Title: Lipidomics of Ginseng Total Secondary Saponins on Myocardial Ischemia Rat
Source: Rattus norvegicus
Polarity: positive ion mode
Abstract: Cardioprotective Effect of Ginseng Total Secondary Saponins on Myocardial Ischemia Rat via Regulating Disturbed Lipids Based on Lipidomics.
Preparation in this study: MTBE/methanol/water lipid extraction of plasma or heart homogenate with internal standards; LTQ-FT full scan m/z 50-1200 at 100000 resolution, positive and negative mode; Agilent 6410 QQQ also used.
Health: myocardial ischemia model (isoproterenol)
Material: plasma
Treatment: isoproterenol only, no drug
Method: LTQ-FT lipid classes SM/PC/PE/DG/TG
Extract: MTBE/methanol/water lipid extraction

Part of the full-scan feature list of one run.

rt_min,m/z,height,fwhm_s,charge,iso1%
17.45,759.572,7.5e3,19,-,-
17.48,982.880,1.9e4,16,1,70
17.48,956.865,1.9e4,9,-,-
17.48,782.568,9.0e3,41,-,-
17.48,898.787,8.8e3,26,-,-
17.48,589.413,7.9e3,8,-,-
17.50,811.604,7.9e3,18,-,-
17.50,873.775,6.1e3,9,-,-
17.53,425.215,1.5e4,41,-,-
17.53,1008.896,1.1e4,9,-,-
17.56,900.802,6.6e3,9,-,-
17.63,888.874,1.4e4,7,1,63
17.66,920.770,7.0e3,7,-,-
17.71,963.836,1.0e4,14,-,-
17.72,589.413,7.2e3,5,-,-
17.75,932.864,1.0e5,12,1,58
17.75,958.880,9.0e4,13,1,68
17.78,906.849,1.0e5,11,1,62
17.78,911.804,1.1e4,13,-,-
17.80,880.833,7.8e4,11,1,60
17.80,885.787,1.1e4,7,-,-
17.80,703.500,8.2e3,9,-,-
17.84,984.896,5.1e4,13,1,62
17.88,425.215,1.5e4,23,-,-
17.88,810.627,7.0e3,9,-,-
17.92,900.803,7.2e3,5,-,-
17.97,759.572,8.0e3,24,-,-
18.00,876.803,8.6e3,41,-,-
18.05,916.869,7.7e3,9,-,-
18.05,794.602,5.8e3,20,-,-
18.10,890.853,1.6e4,11,1,62
18.13,920.864,3.5e4,13,-,-
18.14,998.912,6.7e3,10,-,-
18.16,946.880,4.5e4,12,1,64
18.16,972.896,2.6e4,12,1,96
18.16,894.848,2.3e4,11,1,56
18.18,921.868,2.5e4,10,1,34
18.19,1010.912,1.1e4,11,1,93
18.30,810.601,1.7e4,114,-,-
18.32,413.266,9.3e3,10,-,-
18.35,425.215,1.6e4,17,-,-
18.37,877.806,6.2e3,13,-,-
18.37,759.572,6.2e3,14,-,-
18.45,787.603,6.4e3,6,-,-
18.52,986.911,6.8e4,14,-,-
18.52,934.880,5.3e4,13,1,64
18.52,1013.931,1.3e4,16,-,-
18.56,960.896,8.5e4,14,1,72
18.56,908.864,3.4e4,10,1,72
18.57,987.915,5.2e4,13,1,33
18.57,1012.928,1.9e4,16,-,-
18.57,965.851,8.3e3,6,-,-
18.57,875.791,7.2e3,9,-,-
18.57,991.868,7.0e3,9,-,-
18.60,834.601,6.2e3,40,-,-
18.60,810.625,6.1e3,17,-,-
18.65,758.569,1.5e4,49,-,-
18.73,876.803,7.1e3,8,-,-
18.83,919.888,7.1e3,7,-,-
18.86,787.604,6.4e3,34,-,-
18.87,425.215,1.8e4,84,-,-
18.87,918.885,1.3e4,10,-,-
18.87,893.872,6.6e3,11,-,-
18.87,703.500,5.6e3,14,-,-
18.89,413.266,1.0e4,50,-,-
18.92,1001.931,8.8e3,13,-,-
18.92,589.413,6.1e3,18,-,-
18.94,948.896,2.8e4,14,1,69
18.94,974.911,2.7e4,12,1,65
18.95,783.573,5.9e3,7,-,-
18.97,922.880,2.1e4,11,1,73
18.98,1000.927,1.1e4,14,-,-
18.98,567.431,6.5e3,7,-,-
19.19,454.293,7.0e3,21,-,-
19.27,872.771,6.4e3,14,-,-
19.29,681.518,8.9e3,29,-,-
19.29,794.602,7.2e3,18,-,-
19.32,1014.943,2.4e4,12,1,71
19.32,786.600,1.4e4,23,-,-
19.32,475.326,6.3e3,7,-,-
19.33,962.912,4.8e4,15,1,74
19.33,988.927,4.8e4,13,1,91
19.35,589.413,5.8e3,8,-,-
19.36,403.233,6.0e3,14,-,-
19.38,936.896,2.6e4,13,1,57
19.48,811.604,9.6e3,13,-,-
19.49,759.572,7.9e3,10,-,-
19.51,703.500,6.1e3,7,-,-
19.51,875.790,5.6e3,19,-,-
19.57,441.189,5.6e3,17,-,-
19.65,787.603,7.0e3,15,-,-
19.68,920.900,8.3e3,8,-,-
19.73,977.931,9.1e3,12,-,-
19.76,1002.943,1.2e4,11,1,52
19.78,950.912,1.5e4,10,1,64
19.79,976.927,1.2e4,14,-,-
19.79,403.233,6.4e3,25,-,-
19.81,759.572,6.4e3,25,-,-
19.81,429.240,5.8e3,33,-,-
19.91,787.603,9.0e3,4,-,-
19.95,413.266,1.2e4,33,-,-
19.95,782.569,8.4e3,25,-,-
20.16,1042.974,9.7e3,13,-,-
20.18,990.943,2.1e4,14,1,87
20.18,1016.958,1.2e4,16,1,83
20.24,964.927,1.5e4,14,-,-
20.30,965.930,9.7e3,11,-,-
20.38,794.602,6.2e3,52,-,-
20.43,425.215,1.6e4,20,1,33
20.45,759.572,6.1e3,15,-,-
20.55,622.576,6.2e3,8,-,-
20.59,1004.959,6.1e3,13,-,-
20.70,804.546,6.0e3,12,-,-
20.74,794.601,6.5e3,7,-,-
20.74,810.626,5.7e3,40,-,-
20.87,874.786,5.8e3,13,-,-
20.90,787.604,6.8e3,26,-,-
21.06,1018.974,7.5e3,8,-,-
21.19,1044.990,7.6e3,14,-,-
21.35,413.266,9.2e3,17,-,-
21.38,759.572,5.9e3,12,-,-
21.51,425.215,1.8e4,140,-,-
21.78,759.572,5.8e3,7,-,-
21.91,413.266,1.0e4,25,-,-
21.94,759.572,5.7e3,5,-,-
21.96,815.491,5.6e3,14,-,-
22.50,413.266,8.5e3,17,-,-
22.94,429.240,5.8e3,10,-,-
22.97,441.189,5.8e3,6,-,-
23.14,782.568,5.8e3,39,-,-
23.48,804.545,5.6e3,25,-,-
23.53,454.293,5.5e3,15,-,-
